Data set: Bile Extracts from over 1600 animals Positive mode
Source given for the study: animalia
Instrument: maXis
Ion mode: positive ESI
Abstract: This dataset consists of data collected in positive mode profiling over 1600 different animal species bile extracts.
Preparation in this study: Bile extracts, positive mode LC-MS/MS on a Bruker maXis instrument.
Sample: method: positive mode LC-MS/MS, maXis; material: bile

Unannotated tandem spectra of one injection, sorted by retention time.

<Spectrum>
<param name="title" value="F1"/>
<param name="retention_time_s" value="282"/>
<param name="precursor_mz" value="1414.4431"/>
<Mz>412.283 430.294 431.299 448.304 449.309 466.314 467.317 468.321 500.303 931.629 932.632 933.631 934.641 953.609 965.617 966.621 967.623 968.626</Mz>
<RelativeIntensity>10 20 5 23 8 100 30 5 11 73 44 13 4 4 50 30 14 4</RelativeIntensity>
</Spectrum>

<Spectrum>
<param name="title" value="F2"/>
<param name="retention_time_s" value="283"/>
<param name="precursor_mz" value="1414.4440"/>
<Mz>412.284 430.293 431.293 448.305 449.304 464.282 466.315 467.319 468.320 488.299 500.301 931.628 932.633 933.633 953.616 965.619 966.622 967.616</Mz>
<RelativeIntensity>7 18 4 22 6 4 100 33 5 4 14 63 42 15 5 46 30 12</RelativeIntensity>
</Spectrum>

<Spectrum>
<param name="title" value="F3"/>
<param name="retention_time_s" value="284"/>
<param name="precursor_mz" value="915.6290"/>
<Mz>158.082 319.242 337.250 338.256 339.265 412.283 413.286 414.298 415.302 416.302 430.293 431.296 432.308 433.312 448.304 449.308 466.315 467.319</Mz>
<RelativeIntensity>3 5 22 7 7 97 29 100 25 4 61 18 46 14 21 6 22 7</RelativeIntensity>
</Spectrum>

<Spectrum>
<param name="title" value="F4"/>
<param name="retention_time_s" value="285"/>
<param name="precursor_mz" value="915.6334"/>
<Mz>319.241 337.251 338.255 339.266 412.282 413.286 414.297 415.302 416.304 430.294 431.296 432.308 433.313 448.303 449.309 466.314 467.317</Mz>
<RelativeIntensity>4 21 6 5 100 32 82 22 4 64 18 36 10 20 6 22 6</RelativeIntensity>
</Spectrum>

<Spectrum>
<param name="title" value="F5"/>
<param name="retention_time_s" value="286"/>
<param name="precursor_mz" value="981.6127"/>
<Mz>319.242 337.251 338.260 412.283 413.288 430.294 431.298 448.306 449.305 462.266 463.267 464.279 466.317 467.321 480.277 481.278 488.302 498.284</Mz>
<RelativeIntensity>7 29 8 100 30 67 20 25 7 63 19 23 30 9 25 9 11 10</RelativeIntensity>
</Spectrum>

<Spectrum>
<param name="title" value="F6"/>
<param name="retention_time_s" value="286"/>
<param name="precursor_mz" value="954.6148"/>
<Mz>412.283 413.287 414.293 415.300 430.293 431.296 432.303 464.285 465.283 466.313 467.314 488.297 489.301 490.304</Mz>
<RelativeIntensity>12 5 5 5 8 4 3 4 4 5 3 100 30 6</RelativeIntensity>
</Spectrum>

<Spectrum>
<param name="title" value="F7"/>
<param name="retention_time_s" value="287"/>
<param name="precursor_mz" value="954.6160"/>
<Mz>412.281 413.286 430.294 431.297 466.314 467.318 488.297 489.301 490.302</Mz>
<RelativeIntensity>11 4 8 5 4 3 100 31 6</RelativeIntensity>
</Spectrum>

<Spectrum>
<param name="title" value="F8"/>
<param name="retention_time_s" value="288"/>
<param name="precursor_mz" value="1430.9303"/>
<Mz>412.285 430.295 448.305 449.309 464.282 466.316 467.319 468.325 482.294 500.304 501.304 931.630 932.632 933.635 965.617 966.620 967.621 968.617</Mz>
<RelativeIntensity>8 17 21 6 7 100 29 5 8 28 9 28 17 5 92 54 19 6</RelativeIntensity>
</Spectrum>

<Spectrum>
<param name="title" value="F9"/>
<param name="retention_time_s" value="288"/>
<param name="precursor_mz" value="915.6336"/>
<Mz>309.256 310.259 337.251 338.257 355.262 356.267 373.271 412.283 413.287 414.298 430.293 431.297 432.306 448.303 449.307 450.310 466.314</Mz>
<RelativeIntensity>12 3 12 4 16 4 10 35 10 7 29 9 3 100 31 6 6</RelativeIntensity>
</Spectrum>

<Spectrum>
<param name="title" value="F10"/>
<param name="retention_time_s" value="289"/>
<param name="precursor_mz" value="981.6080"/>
<Mz>337.252 338.253 412.282 413.286 430.293 431.298 448.304 449.310 462.266 463.271 464.280 465.278 466.315 467.323 480.275 482.282 488.302 498.286</Mz>
<RelativeIntensity>35 8 100 26 68 24 26 8 61 19 29 8 32 10 30 8 15 13</RelativeIntensity>
</Spectrum>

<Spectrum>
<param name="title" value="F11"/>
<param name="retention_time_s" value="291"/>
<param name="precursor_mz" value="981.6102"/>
<Mz>337.250 338.256 412.283 413.287 426.297 430.295 431.298 448.304 462.267 463.270 464.281 466.314 467.316 480.280 481.282 488.299 498.285 516.299</Mz>
<RelativeIntensity>33 8 100 32 12 73 19 24 74 25 15 27 6 27 6 19 13 6</RelativeIntensity>
</Spectrum>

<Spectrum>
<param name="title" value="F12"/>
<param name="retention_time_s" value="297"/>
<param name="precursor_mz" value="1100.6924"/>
<Mz>337.253 338.247 355.263 412.285 413.287 414.301 430.297 431.294 432.274 432.308 440.307 448.305 449.310 466.318 467.320 485.279 486.298 504.267</Mz>
<RelativeIntensity>19 7 6 100 27 5 58 24 5 6 6 25 7 24 8 7 6 9</RelativeIntensity>
</Spectrum>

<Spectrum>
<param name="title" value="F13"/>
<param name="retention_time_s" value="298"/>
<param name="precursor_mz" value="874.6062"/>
<Mz>319.239 337.251 338.257 412.283 413.287 414.291 430.293 431.298 432.302 448.304 449.309 466.315 467.318 470.289</Mz>
<RelativeIntensity>4 21 5 100 30 4 65 20 3 22 6 24 7 3</RelativeIntensity>
</Spectrum>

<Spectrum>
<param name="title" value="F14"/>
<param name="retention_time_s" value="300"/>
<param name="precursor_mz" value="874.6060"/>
<Mz>319.241 337.251 338.255 355.262 412.284 413.287 414.298 415.303 430.294 431.299 432.306 448.303 449.307 450.320 466.316 467.314</Mz>
<RelativeIntensity>6 25 6 3 100 32 20 6 59 19 11 14 5 5 18 4</RelativeIntensity>
</Spectrum>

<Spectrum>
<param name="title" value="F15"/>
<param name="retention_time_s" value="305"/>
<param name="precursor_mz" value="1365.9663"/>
<Mz>412.284 414.299 415.303 430.293 431.297 432.310 433.313 448.304 449.308 450.320 451.323 466.315 467.318 468.318 470.286 472.302 915.631 916.641</Mz>
<RelativeIntensity>16 20 4 34 9 29 5 34 10 51 17 100 28 6 11 14 14 11</RelativeIntensity>
</Spectrum>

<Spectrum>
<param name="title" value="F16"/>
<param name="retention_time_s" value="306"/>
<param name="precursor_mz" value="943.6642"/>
<Mz>339.268 365.284 414.299 415.303 416.302 432.307 433.311 440.315 441.316 442.317 450.323 451.319 458.323 459.329 476.274 476.337 490.292 494.349</Mz>
<RelativeIntensity>12 9 100 25 5 23 6 61 16 4 17 5 25 9 4 7 5 4</RelativeIntensity>
</Spectrum>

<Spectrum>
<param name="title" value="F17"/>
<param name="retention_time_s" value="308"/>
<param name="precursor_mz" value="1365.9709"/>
<Mz>414.299 415.302 430.292 432.309 433.313 448.303 450.319 451.323 452.321 466.316 467.320 472.301 899.637 900.640 915.633 916.639 921.619 937.582</Mz>
<RelativeIntensity>19 5 6 22 7 7 100 30 5 19 6 31 18 12 5 4 10 6</RelativeIntensity>
</Spectrum>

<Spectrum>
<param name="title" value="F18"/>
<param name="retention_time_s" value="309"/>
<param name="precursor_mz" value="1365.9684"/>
<Mz>414.298 415.302 430.293 432.310 433.313 448.304 450.319 451.322 452.325 466.315 467.318 472.302 899.638 900.641 915.631 916.643 917.651</Mz>
<RelativeIntensity>27 8 5 27 8 5 100 28 5 17 5 6 11 7 6 7 4</RelativeIntensity>
</Spectrum>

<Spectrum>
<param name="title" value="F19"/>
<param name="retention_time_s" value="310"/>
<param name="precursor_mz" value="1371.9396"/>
<Mz>414.300 415.299 416.305 432.310 433.313 434.317 450.319 451.322 452.325 466.316 467.318 472.301 473.305 900.636 921.619 922.629 923.630 937.590</Mz>
<RelativeIntensity>44 26 7 38 25 8 100 65 19 7 7 71 19 6 18 11 4 8</RelativeIntensity>
</Spectrum>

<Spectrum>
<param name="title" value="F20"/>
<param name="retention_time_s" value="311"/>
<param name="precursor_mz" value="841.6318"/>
<Mz>321.257 339.264 340.267 356.294 357.295 374.305 392.313 414.299 415.299 416.308 432.310 433.315 450.320</Mz>
<RelativeIntensity>5 12 3 58 11 10 8 100 26 3 15 4 9</RelativeIntensity>
</Spectrum>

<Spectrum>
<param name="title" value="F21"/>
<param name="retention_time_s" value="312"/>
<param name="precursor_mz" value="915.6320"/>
<Mz>337.252 338.254 339.266 412.283 413.287 414.298 415.302 416.306 430.294 431.296 432.308 433.312 448.304 449.307 450.319 451.323 466.315 467.319</Mz>
<RelativeIntensity>15 5 7 73 21 100 28 4 43 11 28 8 14 4 21 6 14 4</RelativeIntensity>
</Spectrum>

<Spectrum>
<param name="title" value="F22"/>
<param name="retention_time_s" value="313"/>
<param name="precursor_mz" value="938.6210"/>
<Mz>412.284 413.297 414.300 415.302 430.292 431.309 432.314 433.318 450.315 471.305 472.302 473.307 474.307 488.296 489.314 490.319 491.322 507.328</Mz>
<RelativeIntensity>7 16 33 12 5 12 16 5 6 4 68 21 4 69 100 31 5 3</RelativeIntensity>
</Spectrum>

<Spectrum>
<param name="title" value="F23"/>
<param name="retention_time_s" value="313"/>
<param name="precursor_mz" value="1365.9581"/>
<Mz>412.282 414.298 415.304 430.293 432.309 433.312 448.304 450.319 451.322 452.325 466.315 467.318 899.636 900.644 915.634 916.645 917.651</Mz>
<RelativeIntensity>3 27 8 7 30 9 7 100 30 5 22 7 6 4 6 10 5</RelativeIntensity>
</Spectrum>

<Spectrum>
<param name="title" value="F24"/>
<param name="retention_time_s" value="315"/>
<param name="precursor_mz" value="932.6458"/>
<Mz>319.241 337.252 338.253 412.284 413.290 414.298 415.302 430.293 431.301 432.310 433.312 448.302 449.308 450.319 466.314 467.319 472.301 488.297</Mz>
<RelativeIntensity>5 20 5 100 41 48 19 65 28 15 5 25 7 10 35 10 5 15</RelativeIntensity>
</Spectrum>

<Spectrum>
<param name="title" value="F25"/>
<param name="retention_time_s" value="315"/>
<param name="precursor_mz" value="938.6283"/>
<Mz>412.284 413.292 414.297 415.305 432.308 472.302 473.304 487.302 488.296 489.306 490.309 504.261</Mz>
<RelativeIntensity>6 5 14 5 4 29 9 6 100 48 10 3</RelativeIntensity>
</Spectrum>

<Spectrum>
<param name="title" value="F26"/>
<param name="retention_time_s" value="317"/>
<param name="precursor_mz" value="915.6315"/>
<Mz>319.242 337.251 338.256 339.264 412.283 413.286 414.298 415.303 430.293 431.297 432.308 433.314 448.305 449.307 450.319 451.321 466.316 467.319</Mz>
<RelativeIntensity>5 22 6 6 100 30 94 27 61 17 24 8 21 6 19 5 20 5</RelativeIntensity>
</Spectrum>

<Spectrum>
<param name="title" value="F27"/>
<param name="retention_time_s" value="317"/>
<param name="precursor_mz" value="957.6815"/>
<Mz>337.250 412.286 413.286 414.297 415.303 430.291 432.302 454.330 455.331 472.341 473.345 488.298 489.302 490.305 490.351 504.267 508.360 509.363</Mz>
<RelativeIntensity>23 22 8 41 12 9 8 100 32 58 17 66 34 13 17 7 21 7</RelativeIntensity>
</Spectrum>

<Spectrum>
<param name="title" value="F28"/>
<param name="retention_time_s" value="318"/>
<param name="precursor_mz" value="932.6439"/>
<Mz>337.253 339.266 412.283 413.285 414.298 415.302 430.293 431.295 432.309 433.313 448.304 449.305 450.319 451.322 466.314 467.316 472.304 488.297</Mz>
<RelativeIntensity>17 6 100 28 85 29 73 21 25 7 26 8 22 5 38 12 5 24</RelativeIntensity>
</Spectrum>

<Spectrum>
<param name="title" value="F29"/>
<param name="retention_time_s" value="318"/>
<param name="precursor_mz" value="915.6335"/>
<Mz>319.241 337.251 338.253 339.264 412.283 413.287 414.298 415.302 430.294 431.299 432.310 433.311 448.304 449.308 450.321 451.325 466.315 467.321</Mz>
<RelativeIntensity>5 21 7 6 100 30 90 28 60 18 23 6 17 5 17 5 18 5</RelativeIntensity>
</Spectrum>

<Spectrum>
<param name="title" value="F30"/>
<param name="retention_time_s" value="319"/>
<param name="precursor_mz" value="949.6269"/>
<Mz>337.250 338.255 412.283 413.288 414.296 415.301 430.293 431.298 432.308 448.303 449.308 450.314 464.282 466.314 467.318 472.300 488.299 503.334</Mz>
<RelativeIntensity>20 6 100 32 23 5 69 22 9 26 8 6 5 41 13 8 11 10</RelativeIntensity>
</Spectrum>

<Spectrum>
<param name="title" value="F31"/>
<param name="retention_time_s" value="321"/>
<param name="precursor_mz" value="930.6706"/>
<Mz>319.240 337.250 338.253 339.265 412.283 413.288 414.298 415.302 430.294 431.299 432.308 433.312 448.303 449.305 450.318 451.319 466.313 467.317</Mz>
<RelativeIntensity>3 14 4 7 70 18 100 24 52 15 24 7 17 5 16 4 31 7</RelativeIntensity>
</Spectrum>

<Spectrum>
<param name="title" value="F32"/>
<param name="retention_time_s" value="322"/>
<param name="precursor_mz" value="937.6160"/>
<Mz>412.284 413.288 414.296 415.303 430.295 431.295 432.303 466.312 467.308 472.305 473.311 488.296 489.301 490.300 493.295</Mz>
<RelativeIntensity>11 7 23 10 7 5 5 3 3 15 4 100 30 5 4</RelativeIntensity>
</Spectrum>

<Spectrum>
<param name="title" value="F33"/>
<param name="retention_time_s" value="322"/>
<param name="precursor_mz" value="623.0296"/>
<Mz>269.935 274.928 289.943 291.941 331.953 351.962 353.957 393.969 413.979 415.972 455.989 457.986 475.993 477.990 540.006 541.010 558.014 623.033</Mz>
<RelativeIntensity>6 5 9 7 12 9 6 24 18 16 18 7 23 37 99 13 35 100</RelativeIntensity>
</Spectrum>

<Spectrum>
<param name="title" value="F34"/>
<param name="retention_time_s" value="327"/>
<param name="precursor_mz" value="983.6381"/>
<Mz>184.074 185.079 337.251 412.283 413.289 414.298 415.302 430.294 431.297 432.308 448.302 462.263 466.315 488.299 518.322 519.328</Mz>
<RelativeIntensity>100 5 6 19 7 21 4 17 4 4 5 3 7 4 47 15</RelativeIntensity>
</Spectrum>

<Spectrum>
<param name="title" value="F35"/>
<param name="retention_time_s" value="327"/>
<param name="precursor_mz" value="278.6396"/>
<Mz>104.110 107.087 109.103 112.992 124.999 181.029 184.073 185.079 190.966 191.087 198.972 203.065 216.976 218.113 224.102 238.133 240.099 241.104</Mz>
<RelativeIntensity>26 10 12 9 24 10 100 9 14 7 9 10 18 7 9 13 59 10</RelativeIntensity>
</Spectrum>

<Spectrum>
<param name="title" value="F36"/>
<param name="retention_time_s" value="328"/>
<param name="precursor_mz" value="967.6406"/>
<Mz>184.074 185.076 412.279 414.299 415.302 416.318 430.289 432.308 433.310 450.321 462.269 463.284 464.288 466.307 488.299 489.302 518.323 519.322</Mz>
<RelativeIntensity>100 6 14 54 16 8 11 14 4 8 8 5 10 4 12 4 34 11</RelativeIntensity>
</Spectrum>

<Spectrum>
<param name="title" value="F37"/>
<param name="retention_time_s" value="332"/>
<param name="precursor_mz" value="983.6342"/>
<Mz>104.110 184.074 500.312 518.322 519.324 520.326</Mz>
<RelativeIntensity>10 24 5 100 28 5</RelativeIntensity>
</Spectrum>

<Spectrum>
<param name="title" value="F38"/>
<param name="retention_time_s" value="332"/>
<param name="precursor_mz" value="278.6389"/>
<Mz>104.109 112.993 125.001 131.001 149.015 163.018 167.030 181.029 184.074 185.076 190.965 198.964 216.979 228.979 240.099 244.027 246.989 258.044</Mz>
<RelativeIntensity>19 11 11 6 17 5 8 8 100 5 6 7 33 18 16 8 7 7</RelativeIntensity>
</Spectrum>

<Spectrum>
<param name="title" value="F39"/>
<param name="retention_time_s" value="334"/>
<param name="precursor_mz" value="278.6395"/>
<Mz>104.112 107.090 112.995 125.003 130.988 131.003 149.016 173.131 181.029 184.074 185.071 190.959 216.985 226.010 228.950 228.978 240.099 246.990</Mz>
<RelativeIntensity>31 8 19 15 8 6 8 8 9 100 7 18 19 6 6 14 28 6</RelativeIntensity>
</Spectrum>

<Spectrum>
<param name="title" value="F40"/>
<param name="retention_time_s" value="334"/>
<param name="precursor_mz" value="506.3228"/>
<Mz>104.110 125.005 146.983 184.074 185.077 299.256 300.257 335.259 445.232 488.307</Mz>
<RelativeIntensity>29 5 8 100 7 14 5 3 21 4</RelativeIntensity>
</Spectrum>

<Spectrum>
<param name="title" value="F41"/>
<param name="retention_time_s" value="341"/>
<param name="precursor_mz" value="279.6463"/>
<Mz>104.108 112.991 125.003 131.003 149.010 172.951 180.959 181.026 184.074 185.077 190.963 198.969 216.980 228.976 240.100 241.100 246.992</Mz>
<RelativeIntensity>7 6 24 6 5 4 3 17 100 7 8 8 23 8 48 6 7</RelativeIntensity>
</Spectrum>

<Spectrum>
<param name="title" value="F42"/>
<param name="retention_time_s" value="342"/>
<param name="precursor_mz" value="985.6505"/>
<Mz>184.074 185.078 520.337 521.341 542.320</Mz>
<RelativeIntensity>100 5 48 14 7</RelativeIntensity>
</Spectrum>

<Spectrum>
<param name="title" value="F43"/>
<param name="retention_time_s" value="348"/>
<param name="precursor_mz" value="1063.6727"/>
<Mz>104.110 184.074 502.330 520.337 521.341 522.344 526.326 542.321 544.337 545.341 546.345 1063.676</Mz>
<RelativeIntensity>25 45 5 100 29 5 5 6 97 31 6 15</RelativeIntensity>
</Spectrum>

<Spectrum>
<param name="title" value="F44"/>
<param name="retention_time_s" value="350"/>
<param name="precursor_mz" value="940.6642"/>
<Mz>104.110 146.983 184.075 337.273 459.245 488.297 496.340 502.327 518.320 519.325 520.337 521.340 522.344 542.319</Mz>
<RelativeIntensity>21 3 58 5 13 9 6 7 32 8 100 27 5 4</RelativeIntensity>
</Spectrum>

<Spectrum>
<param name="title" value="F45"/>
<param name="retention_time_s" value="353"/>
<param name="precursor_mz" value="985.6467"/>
<Mz>104.110 184.074 459.245 460.247 478.327 496.336 497.341 518.320 519.325 520.335 521.341</Mz>
<RelativeIntensity>31 29 25 5 4 59 8 100 29 50 13</RelativeIntensity>
</Spectrum>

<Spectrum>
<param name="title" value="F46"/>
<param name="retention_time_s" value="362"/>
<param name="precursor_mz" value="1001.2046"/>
<Mz>104.110 184.075 480.340 482.360 504.346 522.353 523.357 524.362</Mz>
<RelativeIntensity>14 30 4 6 5 100 26 6</RelativeIntensity>
</Spectrum>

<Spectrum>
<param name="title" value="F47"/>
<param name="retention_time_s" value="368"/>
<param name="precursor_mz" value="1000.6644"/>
<Mz>104.112 184.074 339.293 349.064 473.259 483.233 485.261 486.267 522.353 523.353 532.334 533.340 542.318 543.325 544.336 545.337 546.283 546.338</Mz>
<RelativeIntensity>39 13 8 7 5 5 41 8 24 7 19 8 13 5 100 20 5 6</RelativeIntensity>
</Spectrum>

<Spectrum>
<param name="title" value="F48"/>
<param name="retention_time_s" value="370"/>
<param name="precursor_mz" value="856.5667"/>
<Mz>104.110 146.983 207.105 335.217 473.204 473.267 474.250 483.249 484.250 485.264 486.267 532.339 533.337 542.323 543.322 544.333 545.343 546.349</Mz>
<RelativeIntensity>56 7 6 5 8 28 5 29 6 90 19 45 11 23 8 100 28 5</RelativeIntensity>
</Spectrum>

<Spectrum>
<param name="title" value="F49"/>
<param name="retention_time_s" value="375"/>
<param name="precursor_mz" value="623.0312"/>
<Mz>184.074 237.148 289.943 293.210 331.954 351.952 393.971 395.964 413.978 415.968 455.986 475.992 477.990 539.901 540.004 541.013 558.015 623.034</Mz>
<RelativeIntensity>7 13 8 14 12 9 18 7 11 13 19 20 48 6 100 8 30 98</RelativeIntensity>
</Spectrum>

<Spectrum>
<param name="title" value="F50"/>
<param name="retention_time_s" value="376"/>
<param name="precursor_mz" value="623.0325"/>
<Mz>184.076 289.946 329.956 331.948 351.960 353.953 373.965 393.970 413.978 415.973 455.982 475.991 477.986 478.987 540.004 541.012 558.019 623.032</Mz>
<RelativeIntensity>7 6 5 7 10 7 5 19 16 15 18 24 42 8 100 11 33 89</RelativeIntensity>
</Spectrum>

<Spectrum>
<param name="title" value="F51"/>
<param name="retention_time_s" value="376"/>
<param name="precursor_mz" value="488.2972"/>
<Mz>121.104 157.107 187.147 190.967 201.163 213.169 215.180 217.023 241.180 413.263 414.277 470.203 470.292 471.252 471.312 472.287 485.314 488.293</Mz>
<RelativeIntensity>3 2 2 2 2 3 2 3 2 10 5 3 10 2 4 2 2 100</RelativeIntensity>
</Spectrum>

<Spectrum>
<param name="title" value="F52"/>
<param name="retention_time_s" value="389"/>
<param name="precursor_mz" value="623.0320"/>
<Mz>165.093 184.075 269.939 289.942 331.947 351.957 393.964 413.978 415.972 455.987 457.985 475.995 477.991 540.007 541.006 558.017 559.021 623.030</Mz>
<RelativeIntensity>15 9 7 8 13 7 14 10 16 21 10 23 43 100 12 35 8 99</RelativeIntensity>
</Spectrum>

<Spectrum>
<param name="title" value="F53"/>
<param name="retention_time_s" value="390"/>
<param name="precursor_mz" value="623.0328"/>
<Mz>141.022 165.094 205.126 301.140 331.957 346.270 351.960 393.972 413.978 415.976 445.359 455.987 475.990 477.987 540.006 541.013 558.014 623.031</Mz>
<RelativeIntensity>11 55 9 38 10 53 13 20 18 14 10 17 25 45 98 14 30 100</RelativeIntensity>
</Spectrum>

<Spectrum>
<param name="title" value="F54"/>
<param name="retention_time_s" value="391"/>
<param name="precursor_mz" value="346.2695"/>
<Mz>107.060 152.067 153.068 175.013 201.124 233.039 240.051 251.051 252.059 260.176 266.040 272.043 273.043 298.004 327.040 327.079 328.077 346.269</Mz>
<RelativeIntensity>5 3 4 3 3 4 4 4 3 3 3 3 3 3 4 10 4 100</RelativeIntensity>
</Spectrum>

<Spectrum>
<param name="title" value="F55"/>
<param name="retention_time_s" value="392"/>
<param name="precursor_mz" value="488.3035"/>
<Mz>120.970 176.992 184.079 195.007 248.106 365.266 413.195 413.272 414.270 427.235 445.265 446.271 447.272 470.244 472.312 485.330 486.313 488.297</Mz>
<RelativeIntensity>6 27 6 11 4 3 3 11 6 4 62 16 5 7 3 3 3 100</RelativeIntensity>
</Spectrum>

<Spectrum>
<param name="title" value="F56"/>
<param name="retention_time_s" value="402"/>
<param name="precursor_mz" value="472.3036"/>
<Mz>121.104 135.073 135.115 140.071 184.073 203.134 241.971 311.275 312.280 369.329 397.232 397.271 454.289 455.221 457.340 469.304 469.406 472.303</Mz>
<RelativeIntensity>4 4 3 4 8 4 4 4 5 5 6 12 10 4 4 4 3 100</RelativeIntensity>
</Spectrum>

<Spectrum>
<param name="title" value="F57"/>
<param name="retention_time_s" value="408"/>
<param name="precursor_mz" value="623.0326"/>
<Mz>265.008 283.019 289.941 291.939 331.954 341.311 351.957 393.970 413.974 415.972 455.986 457.984 475.989 477.990 540.006 541.005 558.013 623.032</Mz>
<RelativeIntensity>7 11 8 6 12 8 8 19 15 16 21 6 23 40 98 11 33 100</RelativeIntensity>
</Spectrum>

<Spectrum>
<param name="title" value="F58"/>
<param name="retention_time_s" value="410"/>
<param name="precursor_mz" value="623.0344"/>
<Mz>165.094 289.931 291.942 329.957 331.955 333.943 341.305 351.953 393.969 413.973 415.968 455.989 475.988 477.988 540.007 541.007 558.020 623.036</Mz>
<RelativeIntensity>16 6 6 6 13 7 6 7 15 12 13 20 22 34 100 10 38 95</RelativeIntensity>
</Spectrum>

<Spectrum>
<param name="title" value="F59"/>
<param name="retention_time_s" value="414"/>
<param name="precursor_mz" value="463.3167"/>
<Mz>158.086 159.119 171.117 199.151 209.134 211.150 213.163 227.145 227.176 243.174 295.243 319.240 337.217 337.252 412.280 430.297 461.205 463.317</Mz>
<RelativeIntensity>6 6 5 12 13 8 17 16 6 7 6 14 9 34 31 6 6 100</RelativeIntensity>
</Spectrum>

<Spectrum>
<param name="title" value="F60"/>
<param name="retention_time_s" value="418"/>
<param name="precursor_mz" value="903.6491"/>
<Mz>184.083 217.029 292.104 323.190 414.293 463.321 464.236 464.318 465.324 466.338 467.355 468.334 472.298 481.330 482.314 482.343 488.300 504.349</Mz>
<RelativeIntensity>7 13 6 21 8 100 7 27 23 8 20 7 10 16 9 7 8 8</RelativeIntensity>
</Spectrum>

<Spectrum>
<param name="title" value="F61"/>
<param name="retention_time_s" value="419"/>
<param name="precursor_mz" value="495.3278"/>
<Mz>104.111 109.104 125.004 181.005 184.075 185.080 199.023 200.034 217.032 218.041 313.265 493.320 495.322</Mz>
<RelativeIntensity>10 5 5 4 100 4 24 4 53 5 6 3 3</RelativeIntensity>
</Spectrum>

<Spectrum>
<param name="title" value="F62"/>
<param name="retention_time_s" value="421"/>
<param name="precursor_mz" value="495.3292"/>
<Mz>104.110 125.002 184.076 185.086 199.026 213.019 217.031 339.295 493.322</Mz>
<RelativeIntensity>27 7 100 4 7 3 12 4 3</RelativeIntensity>
</Spectrum>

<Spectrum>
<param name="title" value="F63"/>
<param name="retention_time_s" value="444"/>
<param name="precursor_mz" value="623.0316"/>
<Mz>289.939 331.956 333.949 351.962 353.956 393.971 413.973 415.976 455.982 457.986 475.995 477.991 478.990 540.005 541.010 558.012 583.255 623.034</Mz>
<RelativeIntensity>8 11 6 10 7 26 13 13 21 9 23 40 6 100 13 27 6 94</RelativeIntensity>
</Spectrum>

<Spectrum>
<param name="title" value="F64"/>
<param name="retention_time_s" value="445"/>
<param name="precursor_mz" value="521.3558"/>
<Mz>104.110 125.004 184.074 339.288 463.316 521.354</Mz>
<RelativeIntensity>14 4 100 3 8 33</RelativeIntensity>
</Spectrum>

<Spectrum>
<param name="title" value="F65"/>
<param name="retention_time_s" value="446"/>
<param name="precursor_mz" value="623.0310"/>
<Mz>247.931 269.942 331.957 351.959 353.953 393.967 413.977 415.966 455.989 457.978 475.983 477.988 478.981 540.005 541.011 558.018 559.025 623.034</Mz>
<RelativeIntensity>6 5 11 9 6 21 9 12 23 6 21 37 6 100 11 29 6 74</RelativeIntensity>
</Spectrum>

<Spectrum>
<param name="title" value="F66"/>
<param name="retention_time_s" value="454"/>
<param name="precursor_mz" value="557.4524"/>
<Mz>161.142 181.036 184.043 184.076 255.129 301.136 301.210 302.214 348.041 369.304 382.362 511.298 554.367 555.393</Mz>
<RelativeIntensity>3 3 3 11 3 9 100 14 5 4 3 4 3 5</RelativeIntensity>
</Spectrum>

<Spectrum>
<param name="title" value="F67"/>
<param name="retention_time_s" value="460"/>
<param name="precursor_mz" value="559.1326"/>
<Mz>184.079 225.054 286.014 287.006 288.016 294.314 302.068 348.016 357.073 358.065 494.284 515.284 539.181 539.231 540.213 541.252 557.220 559.130</Mz>
<RelativeIntensity>7 2 1 1 2 1 2 2 2 3 1 1 2 3 2 2 5 100</RelativeIntensity>
</Spectrum>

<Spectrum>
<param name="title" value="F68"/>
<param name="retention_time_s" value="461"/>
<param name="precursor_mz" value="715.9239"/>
<Mz>126.057 138.055 144.068 168.069 184.073 186.053 186.077 204.088 205.088 252.271 264.267 265.270 282.279 381.288 407.158 502.493 520.508 521.504</Mz>
<RelativeIntensity>15 13 24 10 100 6 47 76 9 5 54 14 8 11 12 5 21 11</RelativeIntensity>
</Spectrum>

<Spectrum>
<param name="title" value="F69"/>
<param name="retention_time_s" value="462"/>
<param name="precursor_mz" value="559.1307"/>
<Mz>184.073 223.054 225.054 287.005 294.318 299.053 348.046 357.054 513.264 539.182 539.244 540.223 540.257 541.229 557.145 557.251 557.392 559.132</Mz>
<RelativeIntensity>10 4 7 4 4 4 5 4 10 5 12 10 12 3 4 10 6 100</RelativeIntensity>
</Spectrum>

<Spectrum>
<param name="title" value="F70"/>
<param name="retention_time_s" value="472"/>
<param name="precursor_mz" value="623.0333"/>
<Mz>199.020 329.964 331.955 351.956 353.959 373.971 393.968 395.961 413.978 415.976 455.985 457.979 475.995 477.990 540.002 541.016 558.020 623.033</Mz>
<RelativeIntensity>7 9 11 8 8 6 22 7 13 19 14 6 34 46 100 12 36 88</RelativeIntensity>
</Spectrum>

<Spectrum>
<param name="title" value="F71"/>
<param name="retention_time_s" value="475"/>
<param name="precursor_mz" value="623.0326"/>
<Mz>125.995 287.944 289.947 290.926 291.930 331.947 351.960 393.965 413.972 415.968 455.983 475.994 477.989 539.926 540.006 541.006 558.017 623.034</Mz>
<RelativeIntensity>11 7 8 7 7 8 12 28 18 17 19 25 36 14 91 11 30 100</RelativeIntensity>
</Spectrum>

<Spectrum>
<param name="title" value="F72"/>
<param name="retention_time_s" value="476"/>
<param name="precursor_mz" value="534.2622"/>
<Mz>461.261 462.271 475.246 476.257 477.235 489.111 489.262 490.186 490.265 491.265 534.262</Mz>
<RelativeIntensity>3 2 15 4 2 2 49 2 22 4 100</RelativeIntensity>
</Spectrum>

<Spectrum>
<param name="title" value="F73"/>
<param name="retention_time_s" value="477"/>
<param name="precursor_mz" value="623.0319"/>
<Mz>329.960 331.953 351.970 353.946 393.936 393.966 395.966 413.962 415.961 455.983 457.987 475.995 477.989 478.990 540.005 541.000 558.018 623.032</Mz>
<RelativeIntensity>9 16 11 11 9 23 9 11 14 31 8 25 51 9 93 10 34 100</RelativeIntensity>
</Spectrum>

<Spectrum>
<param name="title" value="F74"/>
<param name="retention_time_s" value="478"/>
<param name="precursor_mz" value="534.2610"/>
<Mz>447.255 461.226 461.274 462.221 475.201 475.247 476.249 477.241 489.169 489.263 490.169 490.267 491.246 491.300 534.261</Mz>
<RelativeIntensity>2 2 2 4 2 8 5 2 5 54 2 19 5 2 100</RelativeIntensity>
</Spectrum>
